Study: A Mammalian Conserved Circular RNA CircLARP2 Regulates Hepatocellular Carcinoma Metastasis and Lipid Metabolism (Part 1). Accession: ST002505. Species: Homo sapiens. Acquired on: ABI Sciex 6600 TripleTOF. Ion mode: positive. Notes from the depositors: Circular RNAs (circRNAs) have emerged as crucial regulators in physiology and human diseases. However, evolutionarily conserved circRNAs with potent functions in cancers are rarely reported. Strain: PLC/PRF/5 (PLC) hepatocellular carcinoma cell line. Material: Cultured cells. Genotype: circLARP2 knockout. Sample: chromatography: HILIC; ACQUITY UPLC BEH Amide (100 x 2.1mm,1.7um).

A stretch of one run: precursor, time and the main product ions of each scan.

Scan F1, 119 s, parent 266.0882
1. 101.067[110]
2. 103.034[110]
3. 120.082[331]
4. 136.057[1000]

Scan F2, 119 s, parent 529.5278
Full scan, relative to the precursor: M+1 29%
1. 89.064[46]
2. 122.064[46]
3. 122.079[46]
4. 228.233[46]
5. 256.269[308]
6. 284.297[1000]
7. 312.304[46]
8. 312.326[92]
9. 312.334[46]

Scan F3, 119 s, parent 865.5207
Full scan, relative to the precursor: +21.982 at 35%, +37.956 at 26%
1. 184.065[250]
2. 780.519[750]
3. 780.550[1000]
4. 780.586[750]

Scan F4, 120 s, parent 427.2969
1. 57.067[333]
2. 85.029[1000]
3. 86.026[667]
4. 219.985[1000]
5. 219.993[667]
6. 286.300[333]
7. 324.262[667]
8. 324.272[667]
9. 324.312[333]
10. 409.275[333]

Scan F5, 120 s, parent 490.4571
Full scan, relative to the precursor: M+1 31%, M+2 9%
1. 58.064[67]
2. 140.133[67]
3. 351.312[269]
4. 377.336[135]
5. 377.355[135]
6. 383.129[67]
7. 490.458[1000]

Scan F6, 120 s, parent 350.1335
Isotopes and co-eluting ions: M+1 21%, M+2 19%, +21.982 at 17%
1. 45.033[53]
2. 84.057[106]
3. 89.067[106]
4. 96.051[106]
5. 110.027[53]
6. 133.044[53]
7. 151.088[53]
8. 173.071[106]
9. 174.054[53]
10. 200.083[106]
11. 218.057[53]
12. 218.096[1000]
13. 243.987[53]
14. 244.222[106]
15. 278.090[53]
16. 288.234[53]
17. 314.102[53]

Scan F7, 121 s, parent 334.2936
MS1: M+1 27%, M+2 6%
1. 45.032[135]
2. 57.066[135]
3. 86.058[135]
4. 87.041[135]
5. 88.078[271]
6. 89.055[135]
7. 170.077[271]
8. 202.078[135]
9. 219.177[135]
10. 228.231[135]
11. 242.245[542]
12. 254.238[135]
13. 272.265[271]
14. 286.269[1000]
15. 286.279[271]
16. 334.293[858]

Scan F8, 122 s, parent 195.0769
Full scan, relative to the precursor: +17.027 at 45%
1. 45.029[333]
2. 45.036[1000]
3. 70.067[667]
4. 77.039[667]
5. 95.082[333]
6. 125.076[1000]
7. 135.042[333]
8. 135.069[333]
9. 136.049[333]
10. 150.042[333]
11. 150.080[333]
12. 163.028[333]
13. 163.052[333]

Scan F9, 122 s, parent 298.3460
1. 57.067[33]
2. 61.008[84]
3. 75.026[33]
4. 136.061[1000]

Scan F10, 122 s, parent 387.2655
1. 57.030[75]
2. 69.072[150]
3. 84.042[75]
4. 84.053[75]
5. 87.028[150]
6. 87.045[75]
7. 95.082[75]
8. 130.046[75]
9. 144.007[75]
10. 162.021[75]
11. 164.034[75]
12. 226.250[1000]
13. 226.265[150]
14. 233.090[75]
15. 241.194[75]
16. 267.208[75]
17. 284.245[405]
18. 284.268[298]

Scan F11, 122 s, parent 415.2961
1. 45.027[141]
2. 45.030[141]
3. 87.044[141]
4. 89.056[281]
5. 116.014[141]
6. 119.084[1000]
7. 133.081[141]
8. 177.097[141]
9. 310.274[141]
10. 312.257[281]
11. 312.289[281]

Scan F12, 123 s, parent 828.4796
1. 645.479[333]
2. 754.523[333]
3. 768.576[333]
4. 769.453[333]
5. 769.492[1000]
6. 770.510[333]

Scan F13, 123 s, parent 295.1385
1. 136.061[68]
2. 162.077[68]
3. 163.102[1000]

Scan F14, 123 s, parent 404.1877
1. 272.147[1000]

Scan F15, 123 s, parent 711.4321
1. 547.322[500]
2. 711.435[1000]

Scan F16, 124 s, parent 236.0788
1. 57.065[333]
2. 77.043[333]
3. 104.051[333]
4. 115.128[333]
5. 116.132[667]
6. 165.062[1000]
7. 176.033[333]
8. 218.109[333]

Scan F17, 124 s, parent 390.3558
1. 292.304[400]
2. 298.314[400]
3. 312.138[1000]
4. 342.334[200]
5. 390.358[400]

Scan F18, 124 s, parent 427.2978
1. 85.031[750]
2. 219.964[250]
3. 324.279[1000]
4. 383.184[250]

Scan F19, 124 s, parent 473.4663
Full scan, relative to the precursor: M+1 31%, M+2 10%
1. 228.216[200]
2. 228.229[600]
3. 256.260[1000]

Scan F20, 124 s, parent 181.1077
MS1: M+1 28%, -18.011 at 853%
1. 45.030[250]
2. 54.984[250]
3. 81.042[750]
4. 91.051[250]
5. 93.067[250]
6. 98.969[1000]
7. 107.045[250]
8. 121.027[250]

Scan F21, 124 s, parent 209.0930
1. 67.057[1000]
2. 70.065[1000]
3. 74.057[1000]
4. 84.048[1000]
5. 139.069[1000]

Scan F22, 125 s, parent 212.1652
1. 45.031[39]
2. 70.063[155]
3. 77.035[39]
4. 93.065[39]
5. 94.063[39]
6. 103.958[78]
7. 119.054[116]
8. 124.083[39]
9. 125.071[1000]
10. 153.057[78]
11. 153.069[78]
12. 195.082[155]

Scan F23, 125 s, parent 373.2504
1. 60.077[250]
2. 73.047[500]
3. 85.025[500]
4. 85.034[250]
5. 86.029[250]
6. 95.088[250]
7. 116.046[250]
8. 130.049[250]
9. 212.238[500]
10. 224.247[500]
11. 270.219[1000]
12. 270.235[500]
13. 327.199[250]

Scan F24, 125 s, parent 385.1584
1. 67.051[500]
2. 81.073[500]
3. 91.050[500]
4. 105.070[1000]
5. 129.064[500]
6. 143.084[500]
7. 181.104[500]
8. 282.119[500]
9. 282.225[500]

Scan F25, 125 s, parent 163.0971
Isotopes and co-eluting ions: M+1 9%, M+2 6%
1. 45.034[239]
2. 68.052[239]
3. 80.047[120]
4. 82.064[120]
5. 92.053[239]
6. 95.053[239]
7. 106.034[120]
8. 107.048[120]
9. 108.039[120]
10. 118.045[120]
11. 119.055[359]
12. 119.060[120]
13. 120.052[120]
14. 121.060[120]
15. 135.051[239]
16. 135.074[120]
17. 146.073[479]
18. 148.072[1000]

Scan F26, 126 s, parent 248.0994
1. 56.051[1000]
2. 69.069[1000]
3. 80.039[1000]
4. 80.049[1000]
5. 90.056[1000]
6. 91.055[1000]
7. 148.055[1000]
8. 148.081[1000]

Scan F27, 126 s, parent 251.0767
1. 59.049[55]
2. 67.022[55]
3. 98.984[55]
4. 137.041[1000]

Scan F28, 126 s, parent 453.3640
1. 45.033[500]
2. 210.176[500]
3. 210.196[1000]
4. 240.134[500]
5. 251.146[500]

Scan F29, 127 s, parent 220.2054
1. 108.080[1000]
2. 108.096[500]
3. 117.060[500]
4. 119.041[500]
5. 130.065[500]
6. 145.073[500]
7. 148.048[500]
8. 148.064[500]
9. 157.073[1000]
10. 164.124[500]
11. 175.057[500]
12. 185.046[500]
13. 185.071[500]
14. 185.088[1000]
15. 192.155[500]
16. 202.086[500]
17. 205.154[500]

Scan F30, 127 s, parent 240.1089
1. 45.032[1000]
2. 141.061[1000]
3. 152.047[1000]
4. 152.069[1000]

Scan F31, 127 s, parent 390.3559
1. 139.082[107]
2. 211.055[107]
3. 230.090[213]
4. 231.074[213]
5. 240.124[107]
6. 258.099[107]
7. 280.100[107]
8. 292.287[107]
9. 292.318[107]
10. 298.307[320]
11. 311.123[107]
12. 311.141[213]
13. 312.140[1000]
14. 342.336[107]
15. 372.127[107]

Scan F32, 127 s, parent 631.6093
1. 631.305[250]
2. 631.341[500]
3. 631.411[250]
4. 631.545[500]
5. 631.595[1000]
6. 631.637[750]
7. 631.665[250]

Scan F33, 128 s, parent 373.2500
1. 73.046[1000]
2. 83.083[1000]
3. 85.022[1000]
4. 87.026[1000]
5. 212.234[1000]
6. 270.219[1000]
7. 270.238[1000]
8. 314.244[1000]
9. 356.231[1000]
10. 373.247[1000]

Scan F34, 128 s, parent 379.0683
1. 80.052[333]
2. 204.016[1000]
3. 220.016[333]
4. 238.021[1000]
5. 238.034[667]
6. 317.080[333]

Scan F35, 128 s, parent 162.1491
1. 42.033[667]
2. 57.035[333]
3. 69.034[333]
4. 70.057[333]
5. 70.067[1000]
6. 81.033[333]
7. 84.042[333]
8. 85.027[333]
9. 88.073[333]
10. 89.019[667]
11. 107.066[667]
12. 117.049[667]
13. 134.067[1000]

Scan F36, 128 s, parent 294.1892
1. 160.104[333]
2. 162.062[333]
3. 162.078[1000]

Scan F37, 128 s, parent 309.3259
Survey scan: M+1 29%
1. 174.062[1000]
2. 207.093[500]

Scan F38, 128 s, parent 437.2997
1. 112.992[1000]
2. 184.072[1000]
3. 379.066[1000]

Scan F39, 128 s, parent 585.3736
1. 133.089[1000]
2. 372.205[1000]
3. 372.227[1000]

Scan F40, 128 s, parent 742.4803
1. 146.968[250]
2. 184.067[1000]
3. 599.488[250]
4. 601.492[750]
5. 601.516[1000]
6. 601.530[1000]
7. 601.550[500]
8. 683.362[250]
9. 683.395[500]
10. 683.424[750]
11. 683.469[750]
12. 683.509[500]
13. 725.438[250]

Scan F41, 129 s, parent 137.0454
1. 94.037[1000]
2. 110.038[1000]
3. 119.028[1000]
4. 120.031[1000]
5. 120.045[1000]

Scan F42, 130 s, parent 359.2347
1. 134.050[500]
2. 183.031[500]
3. 184.009[500]
4. 184.023[1000]
5. 198.045[500]
6. 256.229[500]
7. 296.310[500]
8. 314.072[500]
9. 359.232[1000]

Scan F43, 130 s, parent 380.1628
1. 45.033[333]
2. 46.063[333]
3. 160.040[1000]
4. 176.079[333]
5. 204.012[333]

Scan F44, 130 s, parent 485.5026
1. 212.222[1000]
2. 256.249[1000]

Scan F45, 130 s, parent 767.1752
1. 184.072[1000]
2. 184.091[333]
3. 411.005[333]
4. 411.099[667]
5. 560.081[667]
6. 560.101[333]
7. 626.498[667]
8. 708.439[333]
9. 708.521[667]

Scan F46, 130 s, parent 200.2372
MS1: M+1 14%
1. 41.040[750]
2. 43.056[1000]
3. 57.064[250]
4. 57.075[500]
5. 67.052[250]
6. 71.080[250]
7. 81.068[250]

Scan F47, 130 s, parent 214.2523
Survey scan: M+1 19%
1. 43.055[1000]
2. 46.068[500]
3. 57.069[1000]
4. 68.055[500]
5. 71.080[500]
6. 81.052[500]
7. 81.067[500]
8. 124.073[500]
9. 134.060[1000]
10. 135.063[500]
11. 196.067[500]
12. 214.249[500]

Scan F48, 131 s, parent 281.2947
1. 69.030[22]
2. 72.076[22]
3. 88.022[45]
4. 97.073[22]
5. 116.046[22]
6. 136.056[67]
7. 139.123[22]
8. 149.016[22]
9. 150.035[22]
10. 151.035[22]
11. 256.289[22]
12. 281.295[1000]

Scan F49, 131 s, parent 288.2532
1. 73.029[200]
2. 102.053[200]
3. 116.066[800]
4. 124.081[1000]
5. 150.078[200]
6. 217.139[200]

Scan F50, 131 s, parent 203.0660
1. 43.054[39]
2. 44.055[77]
3. 63.061[39]
4. 74.020[39]
5. 77.035[39]
6. 82.021[39]
7. 85.027[39]
8. 97.027[39]
9. 102.046[39]
10. 102.085[39]
11. 103.050[77]
12. 103.097[39]
13. 104.051[77]
14. 105.032[39]
15. 130.065[777]
16. 132.041[1000]
17. 157.081[155]
18. 158.053[155]

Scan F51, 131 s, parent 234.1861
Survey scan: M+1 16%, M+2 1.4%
1. 72.078[84]
2. 86.096[289]
3. 105.066[134]
4. 114.126[1000]

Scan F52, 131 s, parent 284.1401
1. 57.064[333]
2. 58.066[333]
3. 136.056[667]
4. 136.071[1000]
5. 148.057[333]
6. 149.040[333]
7. 150.081[333]
8. 151.080[333]
9. 151.100[667]
10. 152.095[667]
11. 152.106[333]
12. 210.060[333]
13. 211.071[667]
14. 221.055[333]
15. 238.072[333]
16. 239.066[667]
17. 240.265[333]
18. 258.277[333]

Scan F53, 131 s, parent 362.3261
1. 86.055[200]
2. 88.068[200]
3. 122.098[200]
4. 166.100[200]
5. 270.279[1000]
6. 270.293[400]
7. 314.311[400]
8. 314.323[200]
9. 344.328[200]

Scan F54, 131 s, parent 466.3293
1. 104.103[333]
2. 160.040[333]
3. 294.296[333]
4. 294.318[333]
5. 312.311[333]
6. 312.336[333]
7. 448.318[333]
8. 466.335[1000]

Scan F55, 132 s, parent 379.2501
1. 89.060[150]
2. 116.052[75]
3. 124.075[75]
4. 133.086[150]
5. 204.008[1000]
6. 220.010[75]
7. 238.007[75]
8. 238.025[150]
9. 361.194[75]

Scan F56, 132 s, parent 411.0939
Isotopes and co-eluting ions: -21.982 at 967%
1. 76.994[71]
2. 112.998[141]
3. 202.014[71]
4. 204.006[1000]
5. 220.037[71]
6. 411.090[71]

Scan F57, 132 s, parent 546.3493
1. 104.104[500]
2. 184.068[750]
3. 273.270[250]
4. 487.264[500]
5. 487.301[500]
6. 528.313[250]
7. 546.342[1000]

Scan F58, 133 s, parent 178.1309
1. 70.063[147]
2. 91.059[441]
3. 121.085[147]
4. 136.108[294]
5. 163.127[441]
6. 178.133[1000]

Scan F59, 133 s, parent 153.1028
1. 43.020[333]
2. 58.065[667]
3. 59.061[333]
4. 84.080[333]
5. 94.062[333]
6. 108.049[333]
7. 123.086[333]
8. 135.063[1000]

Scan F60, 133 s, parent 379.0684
1. 45.029[126]
2. 62.981[253]
3. 73.028[126]
4. 89.053[126]
5. 133.078[126]
6. 160.038[253]
7. 176.072[506]
8. 203.998[816]
9. 211.018[126]
10. 238.029[1000]
11. 264.016[126]
12. 317.045[126]
